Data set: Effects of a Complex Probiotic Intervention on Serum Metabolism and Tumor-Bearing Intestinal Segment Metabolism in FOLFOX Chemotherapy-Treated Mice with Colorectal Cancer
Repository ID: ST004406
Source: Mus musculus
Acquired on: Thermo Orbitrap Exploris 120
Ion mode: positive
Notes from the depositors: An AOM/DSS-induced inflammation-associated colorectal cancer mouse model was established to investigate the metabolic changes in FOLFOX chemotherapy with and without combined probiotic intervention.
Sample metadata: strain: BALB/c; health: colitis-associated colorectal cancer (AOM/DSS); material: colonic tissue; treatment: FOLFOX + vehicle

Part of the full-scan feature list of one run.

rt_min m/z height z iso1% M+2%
5.05 179.128 3.4e5 - - -
5.05 208.155 3.2e5 - - -
5.05 175.105 2.8e5 - - -
5.05 628.844 2.6e5 2 66 -
5.05 287.675 2.2e5 2 51 -
5.07 308.680 5.6e5 2 20 -
5.07 705.391 5.4e5 3 128 -
5.07 493.293 4.1e5 2 44 -
5.07 186.123 2.5e5 - - -
5.08 243.157 5.3e5 2 25 -
5.09 392.737 2.4e5 2 41 -
5.10 369.249 2.6e6 1 18 -
5.10 188.176 1.4e6 1 10 -
5.12 251.166 1.1e6 2 27 -
5.12 122.081 1.0e6 - - -
5.12 235.092 6.4e5 - - -
5.12 152.070 4.8e5 1 11 -
5.12 479.277 3.2e5 2 48 -
5.13 308.188 3.3e5 - - -
5.13 106.086 3.0e5 - - -
5.15 279.677 7.4e5 2 26 -
5.15 74.060 4.7e5 - - -
5.15 262.907 3.5e5 - - -
5.15 271.674 2.3e5 - - -
5.15 126.055 2.3e5 - - -
5.16 114.066 2.6e6 - - -
5.16 151.625 1.9e6 2 16 -
5.16 278.880 3.1e5 - - -
5.16 123.055 2.3e5 - - -
5.17 228.196 4.9e5 1 17 -
5.17 276.196 4.5e5 1 23 -
5.17 486.285 2.7e5 2 61 -
5.17 288.253 2.7e5 - - -
5.18 616.177 2.1e6 1 39 10
5.18 300.891 2.9e5 - - -
5.18 237.151 2.2e5 - - -
5.19 179.117 4.0e5 - - -
5.19 310.192 2.4e5 2 38 -
5.22 97.076 1.3e6 1 5 -
5.23 147.113 2.6e6 - - -
5.23 142.948 7.3e5 - - -
5.23 220.925 4.1e5 - - -
5.24 144.982 1.2e6 - - -
5.24 158.922 4.1e5 - - -
5.24 164.930 3.4e5 - - -
5.24 177.138 2.4e5 - - -
5.25 180.904 3.1e5 - - -
5.25 137.107 2.9e5 - - -
5.25 165.138 2.6e5 - - -
5.28 146.980 6.4e5 1 5 -
5.28 89.107 6.0e5 1 5 -
5.28 120.081 4.4e5 1 11 -
5.28 236.899 2.4e5 - - -
5.29 72.081 8.9e5 - - -
5.29 159.168 3.3e5 - - -
5.33 146.165 4.4e5 - - -
5.39 114.066 2.3e6 - - -
5.43 130.159 9.8e5 1 8 -
5.47 74.096 1.1e6 - - -
5.50 83.060 2.2e6 - - -
5.59 74.096 1.8e6 - - -
5.69 74.096 2.3e6 - - -
